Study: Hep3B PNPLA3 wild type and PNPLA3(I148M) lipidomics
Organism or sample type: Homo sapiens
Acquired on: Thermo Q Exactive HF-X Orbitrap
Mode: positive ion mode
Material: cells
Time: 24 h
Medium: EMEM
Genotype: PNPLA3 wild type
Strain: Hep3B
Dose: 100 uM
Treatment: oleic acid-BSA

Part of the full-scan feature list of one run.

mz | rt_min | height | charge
746.5622 | 2.12 | 9.2e5 | 1
330.3366 | 2.15 | 1.2e6 | 1
339.2894 | 2.22 | 1.9e6 | 1
511.3033 | 2.22 | 6.4e5 | 1
302.3053 | 2.25 | 2.0e6 | 1
702.5362 | 2.26 | 1.3e6 | 1
508.3400 | 2.26 | 5.8e5 | 1
546.3554 | 2.33 | 5.6e5 | -
341.3526 | 2.33 | 5.5e5 | 1
526.4314 | 2.45 | 2.3e6 | 1
482.4051 | 2.45 | 1.8e6 | 1
688.5205 | 2.45 | 1.1e6 | 1
644.4942 | 2.47 | 1.6e6 | 1
350.3263 | 2.47 | 1.0e6 | 1
400.3420 | 2.48 | 3.8e6 | 1
333.2997 | 2.50 | 6.3e5 | -
600.4680 | 2.51 | 2.2e6 | 1
311.2556 | 2.51 | 7.4e5 | 1
556.4418 | 2.53 | 2.9e6 | 1
438.3788 | 2.53 | 1.3e6 | -
518.3217 | 2.57 | 5.3e6 | 1
512.4157 | 2.57 | 3.6e6 | 1
452.3945 | 2.57 | 7.7e5 | -
286.3103 | 2.57 | 7.4e5 | -
246.2427 | 2.57 | 6.4e5 | -
394.3526 | 2.57 | 6.2e5 | -
429.2611 | 2.57 | 5.7e5 | 1
454.2926 | 2.61 | 6.9e6 | 1
584.4732 | 2.61 | 1.4e6 | -
468.3894 | 2.62 | 3.1e6 | 1
540.4470 | 2.65 | 1.6e6 | -
628.4993 | 2.65 | 1.2e6 | -
407.3364 | 2.65 | 5.5e5 | 1
424.3630 | 2.66 | 2.5e6 | 1
469.3133 | 2.66 | 1.3e6 | 1
672.5253 | 2.66 | 1.1e6 | -
532.9797 | 2.66 | 6.0e5 | -
525.8569 | 2.66 | 5.8e5 | -
464.3581 | 2.70 | 5.7e6 | 1
363.3102 | 2.70 | 1.0e6 | -
716.5516 | 2.70 | 7.7e5 | 1
681.3430 | 2.70 | 5.4e5 | -
551.3810 | 2.71 | 6.9e6 | 1
380.3369 | 2.71 | 1.8e6 | 1
760.5785 | 2.71 | 6.0e5 | 1
544.3372 | 2.73 | 2.2e6 | 1
486.3460 | 2.74 | 9.4e5 | -
336.3106 | 2.74 | 7.6e5 | 1
509.3343 | 2.74 | 6.2e5 | 1
360.3622 | 2.77 | 1.3e6 | 1
297.2405 | 2.79 | 5.9e5 | -
330.3001 | 2.80 | 7.1e5 | 1
420.3320 | 2.87 | 9.5e5 | 1
425.2873 | 2.87 | 5.4e5 | 1
654.3320 | 2.90 | 1.5e6 | 1
637.3053 | 2.90 | 1.3e6 | 1
376.2634 | 2.91 | 1.0e6 | 1
480.3450 | 3.03 | 2.4e6 | 1
408.2931 | 3.12 | 3.2e6 | 1
470.2150 | 3.12 | 1.1e6 | 1
482.3609 | 3.15 | 2.1e6 | 1
510.3557 | 3.19 | 6.3e6 | 1
358.3679 | 3.27 | 1.5e6 | 1
508.3766 | 3.28 | 7.0e5 | 1
536.3712 | 3.31 | 5.9e5 | 1
554.1763 | 3.42 | 1.4e6 | 1
371.1013 | 3.42 | 8.6e5 | 1
355.3682 | 3.58 | 6.3e5 | 1
716.5515 | 3.64 | 1.1e6 | 1
672.5256 | 3.72 | 1.5e6 | 1
628.4994 | 3.77 | 2.2e6 | 1
374.3629 | 3.79 | 9.1e5 | 1
650.4389 | 3.80 | 1.4e6 | 1
428.3730 | 3.80 | 1.2e6 | 1
353.2661 | 3.80 | 5.7e5 | 1
584.4732 | 3.83 | 2.9e6 | 1
385.3786 | 3.89 | 5.9e6 | 1
540.4469 | 3.89 | 3.6e6 | 1
324.3258 | 3.89 | 9.6e5 | 1
352.2455 | 3.92 | 5.8e5 | 1
496.4206 | 3.97 | 3.6e6 | 1
520.8797 | 3.97 | 9.1e5 | -
527.8949 | 3.97 | 9.1e5 | -
562.3265 | 3.97 | 8.5e5 | 1
506.3597 | 3.97 | 5.6e5 | 1
735.5752 | 4.00 | 5.5e5 | 1
379.2815 | 4.01 | 4.4e6 | 1
743.5602 | 4.01 | 1.9e6 | 1
676.4544 | 4.01 | 1.8e6 | 1
504.3062 | 4.01 | 1.0e6 | 1
524.3337 | 4.01 | 9.8e5 | -
738.6057 | 4.01 | 8.8e5 | 1
357.2995 | 4.01 | 8.5e5 | 1
339.2892 | 4.01 | 8.4e5 | 1
341.3050 | 4.01 | 7.1e5 | 1
761.5727 | 4.01 | 6.8e5 | 1
265.2523 | 4.01 | 6.4e5 | 1
452.3942 | 4.03 | 2.6e6 | 1
550.3866 | 4.05 | 6.1e6 | 1
391.3414 | 4.09 | 8.9e5 | 1
408.3681 | 4.11 | 2.1e6 | 1
508.3399 | 4.14 | 1.1e6 | 1
364.3419 | 4.19 | 7.7e5 | 1
430.3640 | 4.48 | 1.6e6 | 1
228.1959 | 4.48 | 9.4e5 | 1
408.3084 | 4.48 | 7.9e5 | 1
431.3844 | 4.48 | 7.7e5 | 1
226.1801 | 4.48 | 7.6e5 | 1
508.3762 | 4.72 | 1.2e6 | 1
746.6724 | 4.75 | 8.3e5 | -
466.3291 | 4.75 | 5.7e5 | 1
746.6703 | 4.83 | 8.7e5 | -
628.1947 | 4.86 | 1.6e6 | 1
510.3919 | 4.89 | 1.3e6 | 1
538.3867 | 4.92 | 2.2e6 | 1
430.3640 | 4.96 | 1.1e6 | 1
228.1958 | 4.96 | 9.6e5 | 1
244.1907 | 4.96 | 6.0e5 | 1
431.3844 | 4.96 | 5.5e5 | 1
745.6566 | 5.10 | 4.2e6 | -
725.6877 | 5.10 | 6.4e5 | 1
746.6725 | 5.17 | 2.0e6 | 1
429.2104 | 5.22 | 9.3e5 | 1
284.2947 | 5.28 | 2.7e6 | 1
723.6010 | 5.43 | 5.3e6 | 1
739.5737 | 5.43 | 1.5e6 | 1
352.2457 | 5.43 | 5.7e5 | 1
704.6323 | 5.45 | 1.0e6 | 1
718.6460 | 5.48 | 1.2e6 | -
665.5978 | 5.49 | 1.9e6 | -
684.6120 | 5.49 | 8.7e5 | -
747.6821 | 5.51 | 1.2e6 | 1
435.3214 | 5.59 | 5.2e6 | 1
451.3611 | 5.59 | 6.5e5 | -
464.3732 | 5.60 | 8.1e5 | 1
464.3368 | 5.62 | 3.0e6 | 1
408.3106 | 5.71 | 9.2e5 | 1
819.5165 | 5.73 | 5.0e6 | 1
209.0808 | 5.73 | 3.0e6 | 1
279.1589 | 5.73 | 2.9e6 | 1
520.4358 | 5.73 | 1.2e6 | 1
490.3889 | 5.73 | 6.8e5 | -
251.1276 | 5.73 | 5.6e5 | -
438.3188 | 5.74 | 6.9e5 | 1
787.5686 | 5.74 | 5.6e5 | 1
450.3574 | 5.78 | 2.0e6 | -
393.2976 | 5.89 | 1.4e6 | 1
746.6718 | 5.95 | 1.6e6 | -
578.4180 | 5.98 | 1.1e6 | 1
552.4024 | 6.01 | 1.6e6 | 1
536.3710 | 6.01 | 5.4e5 | 1
760.6917 | 6.15 | 5.7e5 | 1
666.6011 | 6.17 | 9.2e5 | 1
719.6488 | 6.17 | 6.6e5 | -
745.6564 | 6.18 | 6.7e6 | 1
723.6008 | 6.18 | 6.4e6 | 1
703.6284 | 6.18 | 4.4e6 | 1
683.6082 | 6.18 | 1.7e6 | 1
699.6034 | 6.18 | 1.5e6 | 1
747.6789 | 6.18 | 1.3e6 | 1
739.5735 | 6.18 | 9.3e5 | 1
759.6720 | 6.18 | 7.7e5 | 1
726.6901 | 6.18 | 6.7e5 | 1
683.6568 | 6.20 | 1.1e6 | -
926.6878 | 6.23 | 7.5e5 | 2
725.6875 | 6.24 | 1.6e6 | -
367.3357 | 6.26 | 1.5e6 | 1
302.3052 | 6.29 | 5.8e5 | -
761.5842 | 6.30 | 5.8e5 | 1
401.3413 | 6.32 | 1.3e6 | 1
702.2139 | 6.38 | 2.3e6 | 1
729.2245 | 6.38 | 7.2e5 | 1
955.7090 | 6.38 | 6.1e5 | 2
702.5364 | 6.47 | 1.6e6 | -
739.5735 | 6.47 | 1.2e6 | 1
745.6565 | 6.49 | 7.7e6 | 1
723.6010 | 6.49 | 7.6e6 | -
570.4574 | 6.49 | 2.6e6 | -
725.6078 | 6.49 | 1.1e6 | -
790.5887 | 6.49 | 6.9e5 | 1
614.4838 | 6.50 | 2.4e6 | -
699.6035 | 6.50 | 1.7e6 | 1
984.7296 | 6.52 | 6.9e5 | 2
662.4976 | 6.53 | 7.8e5 | 3
703.6281 | 6.58 | 5.1e6 | 1
724.6042 | 6.58 | 4.0e6 | -
312.3259 | 6.58 | 2.2e6 | 1
658.5099 | 6.58 | 1.9e6 | -
725.6875 | 6.58 | 1.7e6 | 1
615.4870 | 6.58 | 8.5e5 | -
482.4050 | 6.59 | 1.7e6 | 1
571.4610 | 6.59 | 9.0e5 | -
527.4347 | 6.59 | 8.3e5 | -
681.8450 | 6.66 | 7.0e5 | 3
1013.7507 | 6.66 | 5.4e5 | 2
526.4313 | 6.67 | 2.4e6 | -
494.3604 | 6.72 | 1.2e6 | 1
701.1929 | 6.83 | 5.5e5 | 3
368.4250 | 6.84 | 7.0e5 | 1
538.4234 | 6.89 | 9.9e5 | 1
858.5279 | 6.98 | 7.7e5 | 1
720.5427 | 6.98 | 5.7e5 | 3
463.3534 | 6.99 | 9.6e5 | -
859.6057 | 7.01 | 8.0e5 | 1
457.2714 | 7.02 | 1.2e6 | 1
482.3241 | 7.02 | 8.1e5 | 1
760.6920 | 7.04 | 7.8e5 | 1
419.3155 | 7.05 | 4.3e6 | 1
441.2975 | 7.05 | 4.2e6 | 1
464.3735 | 7.05 | 1.3e6 | 1
747.6787 | 7.07 | 1.5e6 | -
666.6012 | 7.07 | 1.2e6 | -
683.6083 | 7.08 | 2.2e6 | 1
729.6503 | 7.08 | 1.2e6 | 1
718.6460 | 7.10 | 1.6e6 | 1
665.5977 | 7.11 | 2.5e6 | -
312.3259 | 7.11 | 9.4e5 | 1
352.2456 | 7.11 | 6.3e5 | 1
492.4025 | 7.23 | 8.8e5 | 1
360.3234 | 7.23 | 6.0e5 | 1
338.3416 | 7.25 | 2.1e6 | 1
470.4204 | 7.25 | 1.0e6 | 1
297.2788 | 7.37 | 1.5e6 | 1
344.2947 | 7.38 | 1.8e6 | 1
776.2323 | 7.40 | 1.3e6 | -
777.2331 | 7.41 | 1.0e6 | 1
803.2430 | 7.41 | 6.5e5 | 1
729.6503 | 7.43 | 9.8e5 | 1
385.2735 | 7.46 | 7.7e6 | 1
867.5169 | 7.46 | 2.8e6 | 1
889.4987 | 7.46 | 1.5e6 | 1
747.6780 | 7.46 | 1.2e6 | 1
760.6919 | 7.46 | 8.0e5 | 1
722.5335 | 7.49 | 5.5e5 | 1
745.6566 | 7.50 | 7.2e6 | 1
725.6876 | 7.50 | 1.3e6 | 1
759.6721 | 7.50 | 9.8e5 | -
564.4024 | 7.55 | 7.9e5 | 1
606.4493 | 7.56 | 1.6e6 | 1
673.5280 | 7.59 | 1.9e6 | 1
311.2579 | 7.67 | 9.9e5 | 1
810.5277 | 7.69 | 2.1e6 | 1
793.5014 | 7.69 | 5.4e5 | 1
860.5437 | 7.72 | 1.8e6 | 1
361.2736 | 7.72 | 5.8e5 | 1
886.5591 | 7.83 | 1.6e6 | 1
387.2895 | 7.83 | 5.9e5 | 1
836.5436 | 7.87 | 2.7e6 | 1
337.2735 | 7.87 | 1.1e6 | 1
819.5168 | 7.87 | 5.7e5 | 1
720.5164 | 8.03 | 6.6e5 | 1
778.5134 | 8.04 | 7.4e5 | 1
661.5280 | 8.11 | 1.2e6 | 1
822.5651 | 8.21 | 5.8e5 | 1
676.4913 | 8.23 | 1.1e6 | 1
798.5641 | 8.24 | 1.2e6 | 1
862.5592 | 8.24 | 8.0e5 | 1
886.5593 | 8.26 | 1.5e6 | 1
385.2736 | 8.26 | 9.1e5 | 1
387.2894 | 8.26 | 5.5e5 | 1
722.5333 | 8.28 | 5.8e5 | 1
812.5435 | 8.34 | 2.6e6 | 1
339.2893 | 8.34 | 1.5e6 | 1
359.2579 | 8.34 | 1.1e6 | 1
795.5166 | 8.34 | 8.4e5 | 1
852.5540 | 8.34 | 6.3e5 | 1
719.5702 | 8.37 | 8.3e5 | 1
776.5783 | 8.41 | 1.3e6 | 1
824.5797 | 8.41 | 7.1e5 | -
687.5435 | 8.46 | 9.8e5 | 1
788.5446 | 8.48 | 1.0e6 | 1
850.2510 | 8.51 | 1.1e6 | 1
717.5542 | 8.57 | 2.3e6 | 1
429.3727 | 8.57 | 1.7e6 | -
430.3797 | 8.57 | 1.5e6 | 1
469.3652 | 8.57 | 1.2e6 | 1
448.3908 | 8.58 | 9.2e5 | 1
271.1515 | 8.63 | 7.1e5 | 1
679.5748 | 8.64 | 1.3e6 | 1
888.5748 | 8.67 | 7.9e5 | 1
290.2688 | 8.69 | 5.5e5 | -
828.5534 | 8.70 | 1.1e6 | 1
674.6195 | 8.70 | 7.9e5 | -
812.5435 | 8.72 | 2.8e6 | 1
313.2735 | 8.72 | 1.4e6 | 1
659.6000 | 8.72 | 7.1e5 | -
352.2456 | 8.72 | 5.8e5 | -
795.5164 | 8.73 | 7.7e5 | 1
520.4335 | 8.73 | 7.4e5 | 1
639.5822 | 8.75 | 1.3e6 | -
498.4513 | 8.75 | 9.1e5 | 1
1022.6619 | 8.75 | 9.0e5 | 1
736.4903 | 8.76 | 3.2e6 | 1
658.5961 | 8.76 | 2.8e6 | -
566.4541 | 8.76 | 2.0e6 | 1
874.5434 | 8.78 | 6.9e5 | 1
597.4877 | 8.79 | 6.2e5 | 1
657.5927 | 8.82 | 5.4e6 | -
640.5854 | 8.82 | 6.4e5 | -
800.5196 | 8.84 | 3.0e6 | 1
637.6241 | 8.84 | 1.3e6 | -
738.5287 | 8.84 | 1.0e6 | 1
285.2423 | 8.84 | 7.4e5 | -
854.5696 | 8.86 | 1.3e6 | 1
882.5902 | 8.87 | 5.9e5 | 1
702.5062 | 8.88 | 2.6e6 | 1
859.4826 | 8.88 | 1.5e6 | 1
865.4962 | 8.88 | 1.4e6 | 1
860.6092 | 8.88 | 1.1e6 | 1
894.5850 | 8.88 | 8.8e5 | 1
866.5892 | 8.88 | 7.4e5 | 1
865.5708 | 8.88 | 6.2e5 | -
1659.0850 | 8.90 | 2.2e6 | 1
722.5327 | 8.90 | 9.6e5 | -
638.6276 | 8.90 | 6.0e5 | 1
803.5213 | 8.91 | 4.7e6 | 1
900.5591 | 8.91 | 3.9e6 | 1
623.5030 | 8.91 | 2.9e6 | 1
750.5641 | 8.91 | 2.5e6 | 1
649.5185 | 8.91 | 1.4e6 | 1
883.5328 | 8.91 | 1.1e6 | 1
712.5271 | 8.91 | 1.0e6 | 1
1664.0374 | 8.91 | 7.4e5 | 1
825.5833 | 8.91 | 7.3e5 | -
697.5250 | 8.93 | 4.9e6 | 1
729.5263 | 8.93 | 2.2e6 | -
878.5695 | 8.93 | 1.5e6 | 1
1496.0686 | 8.93 | 1.2e6 | 1
490.4620 | 8.93 | 5.4e5 | 1
530.4542 | 8.95 | 5.9e5 | -
782.4965 | 8.96 | 1.7e6 | 1
657.5925 | 9.04 | 4.7e6 | 1
723.5994 | 9.04 | 3.1e6 | 1
639.5824 | 9.04 | 1.2e6 | 1
679.5763 | 9.04 | 8.7e5 | 1
772.5485 | 9.04 | 7.7e5 | 1
271.1514 | 9.04 | 6.4e5 | -
674.6199 | 9.05 | 7.3e5 | -
777.5816 | 9.07 | 5.4e5 | -
808.5123 | 9.08 | 2.0e6 | 1
706.4800 | 9.13 | 9.4e5 | 1
690.5054 | 9.13 | 6.6e5 | -
659.5999 | 9.13 | 6.3e5 | -
1153.7200 | 9.14 | 1.0e6 | 1
864.5741 | 9.14 | 8.1e5 | -
798.5668 | 9.16 | 9.7e5 | 1
637.6244 | 9.17 | 1.2e6 | 1
311.2578 | 9.19 | 6.3e6 | 1
700.4886 | 9.19 | 4.9e6 | 1
747.5167 | 9.19 | 3.8e6 | 1
769.4989 | 9.19 | 1.6e6 | 1
736.4908 | 9.21 | 7.8e6 | 1
814.5589 | 9.21 | 7.5e6 | 1
728.5219 | 9.21 | 5.2e6 | -
361.2734 | 9.21 | 3.3e6 | 1
797.5322 | 9.21 | 1.9e6 | 1
819.5141 | 9.21 | 1.2e6 | 1
739.5138 | 9.21 | 7.2e5 | -
683.6086 | 9.22 | 2.3e6 | 1
707.0253 | 9.22 | 8.0e5 | -
696.1548 | 9.22 | 7.3e5 | -
824.5822 | 9.23 | 1.1e6 | -
682.5611 | 9.25 | 7.1e5 | -
781.5323 | 9.26 | 9.2e5 | 1
854.5689 | 9.28 | 4.3e6 | 1
659.5125 | 9.28 | 8.9e5 | 1
766.5378 | 9.30 | 4.4e6 | 1
845.5304 | 9.30 | 1.2e6 | 1
840.5743 | 9.31 | 7.1e6 | 1
387.2890 | 9.31 | 3.1e6 | 1
823.5474 | 9.31 | 2.1e6 | 1
1010.6624 | 9.31 | 8.0e5 | 1
634.4801 | 9.34 | 6.4e5 | -
842.5090 | 9.37 | 5.4e5 | 1
826.5348 | 9.39 | 4.7e6 | 1
773.5320 | 9.39 | 4.4e6 | 1
900.5598 | 9.39 | 2.7e6 | 1
623.5027 | 9.39 | 2.2e6 | 1
795.5148 | 9.39 | 2.2e6 | 1
784.4867 | 9.39 | 9.8e5 | 1
883.5329 | 9.39 | 8.9e5 | 1
621.4865 | 9.39 | 7.5e5 | 1
724.4920 | 9.39 | 6.3e5 | 1
942.5813 | 9.39 | 5.5e5 | -
812.5223 | 9.40 | 7.9e5 | 1
716.5211 | 9.42 | 1.6e6 | 1
880.5851 | 9.42 | 1.2e6 | -
720.5370 | 9.42 | 1.0e6 | 1
704.4656 | 9.42 | 1.0e6 | -
698.5565 | 9.42 | 9.3e5 | 1
363.2891 | 9.42 | 6.3e5 | -
794.4918 | 9.42 | 5.5e5 | -
874.5573 | 9.43 | 1.3e6 | 1
816.5740 | 9.43 | 1.1e6 | 1
742.4776 | 9.45 | 1.6e6 | 1
727.5731 | 9.45 | 1.3e6 | 1
794.5581 | 9.45 | 6.8e5 | 1
862.4773 | 9.45 | 6.0e5 | 1
662.4751 | 9.46 | 1.2e6 | 1
881.5869 | 9.46 | 7.2e5 | 1
